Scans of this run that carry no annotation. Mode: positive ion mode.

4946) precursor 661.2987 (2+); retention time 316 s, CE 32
mass/charge  Relative intensity
101.071  350
110.072  2018
129.102  1473
175.119  367
201.123  654
238.119  366
408.186  348
480.171  879
539.742  669
586.601  457
586.944  561
587.271  349
590.341  356
597.252  2187
597.750  987
603.779  441
652.290  615
652.794  543
661.301  9999
732.264  419
842.420  364
879.419  518

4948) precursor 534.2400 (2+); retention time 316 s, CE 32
mass/charge  Relative intensity
84.045  4377
84.081  7504
86.096  3481
101.071  1739
110.072  9154
120.081  5707
129.066  933
129.102  9999
130.105  922
136.076  2252
156.076  848
165.055  931
182.080  899
186.089  1422
222.128  1033
235.118  1387
240.135  2068
319.140  1272
420.244  1462
483.718  879
526.243  873
534.241  8446

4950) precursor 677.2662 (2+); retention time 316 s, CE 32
mass/charge  Relative intensity
101.071  1879
110.072  8059
129.102  9999
130.066  1666
136.075  1539
201.123  1373
632.756  1398
646.257  3265
649.165  1606
654.758  2889
655.261  4943
655.748  1605
661.307  1957
665.051  1558
665.295  2194
665.546  1803
668.261  3079
668.755  2008
672.040  1481
672.788  1417
705.354  1565
896.385  1556

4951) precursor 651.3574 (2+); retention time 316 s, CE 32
mass/charge  Relative intensity
110.071  6850
129.102  4382
156.102  1204
175.119  1383
201.123  9999
202.124  2719
229.119  1172
253.095  1891
422.218  2269
462.243  1572
536.750  1380
578.271  1240
586.759  2374
590.337  1794
591.345  1851
593.294  1641
641.804  3452
642.302  3463
642.792  1814
706.373  1167
842.432  1134
843.433  1372

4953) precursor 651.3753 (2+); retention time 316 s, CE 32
mass/charge  Relative intensity
110.071  5740
129.102  9723
157.097  1030
186.087  1073
201.124  1298
235.120  1394
240.135  2596
242.114  1038
319.140  1857
411.728  1101
420.241  3827
434.237  1562
581.273  9999
648.326  3455
754.384  1350
779.362  2286
790.385  2407
817.398  1003
822.880  3480
867.470  3111
871.406  9301
1051.507  1582

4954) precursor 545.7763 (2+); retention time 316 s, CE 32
mass/charge  Relative intensity
84.045  5571
84.081  4560
86.096  9999
101.071  2719
102.055  2956
110.072  4477
129.102  6088
140.070  2008
185.093  1131
185.165  6723
203.102  1423
213.159  1600
226.122  1268
231.098  1638
619.813  1610
620.058  1316
624.065  2031
624.312  4572
624.563  3598
624.813  1976
795.059  1418
795.396  1293

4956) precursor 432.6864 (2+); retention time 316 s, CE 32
mass/charge  Relative intensity
70.065  6562
84.045  2168
84.081  3862
86.097  4423
87.056  1705
106.998  1034
110.072  4753
120.081  2138
124.328  947
129.103  2888
130.722  937
170.045  1123
170.623  1018
183.113  1719
187.072  2671
201.124  9999
204.099  3911
229.118  2942
247.058  1012
256.536  976
309.143  1018
344.151  1593

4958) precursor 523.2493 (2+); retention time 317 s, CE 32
mass/charge  Relative intensity
84.044  4504
84.081  5800
86.097  3171
101.071  2480
110.071  9999
120.081  6303
129.102  9428
136.076  1387
157.098  1548
186.089  1529
216.097  1121
235.120  2262
240.134  2148
319.139  1958
420.242  2031
477.733  2151
478.236  1260
526.258  2937
526.760  1589
581.607  1487
599.792  1258
655.314  1171

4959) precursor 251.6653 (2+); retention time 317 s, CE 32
mass/charge  Relative intensity
62.057  1502
80.504  1460
84.081  3100
86.096  9999
98.396  1465
98.985  2251
129.103  5716
130.086  2078
138.054  5192
154.086  4566
188.970  5201
206.979  7058
218.983  3990
235.097  2718
236.994  5021
240.134  2706
298.909  1688
316.498  1440
372.772  1445
383.461  1568

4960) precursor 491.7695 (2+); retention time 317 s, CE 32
mass/charge  Relative intensity
70.065  1968
72.081  441
84.044  644
84.081  2180
86.096  1739
110.072  562
116.071  9999
129.102  5209
152.144  424
222.125  502
229.154  643
240.135  1195
420.241  1444
420.745  589
425.724  607
434.238  1395
434.742  471
491.770  4096
628.339  412
754.393  693
867.472  2084
868.466  655

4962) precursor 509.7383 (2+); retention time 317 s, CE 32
mass/charge  Relative intensity
72.081  9599
84.045  9296
84.081  3523
101.071  1887
102.055  9999
118.086  2629
129.102  9677
130.050  5014
226.120  1723
233.113  1769
239.150  2688
240.134  3430
259.093  6244
337.149  1824
355.162  5942
361.209  4221
445.217  2486
451.199  1576
489.265  1883
509.739  7651
754.341  1786
760.382  3518

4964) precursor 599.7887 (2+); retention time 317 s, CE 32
mass/charge  Relative intensity
84.044  1621
84.081  1466
86.097  2309
101.071  726
110.071  9999
120.081  1328
129.102  1891
130.050  1705
136.076  1614
147.076  1454
187.108  1444
195.086  1119
201.123  820
319.140  1008
387.194  1225
477.731  5722
478.233  2232
590.791  896
591.287  705
599.792  8178
694.292  920
694.621  985

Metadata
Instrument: Thermo Q Exactive HF-X Orbitrap
Study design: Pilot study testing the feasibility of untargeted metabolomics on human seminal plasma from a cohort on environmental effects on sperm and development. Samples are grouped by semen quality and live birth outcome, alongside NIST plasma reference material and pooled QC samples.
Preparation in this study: Seminal plasma (50 µL) extracted with methanol containing tryptophan-d5, dried, reconstituted in water-methanol; reversed-phase UPLC HSS T3 C18, Q Exactive HF-X Orbitrap.
Run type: pooled QC
Sample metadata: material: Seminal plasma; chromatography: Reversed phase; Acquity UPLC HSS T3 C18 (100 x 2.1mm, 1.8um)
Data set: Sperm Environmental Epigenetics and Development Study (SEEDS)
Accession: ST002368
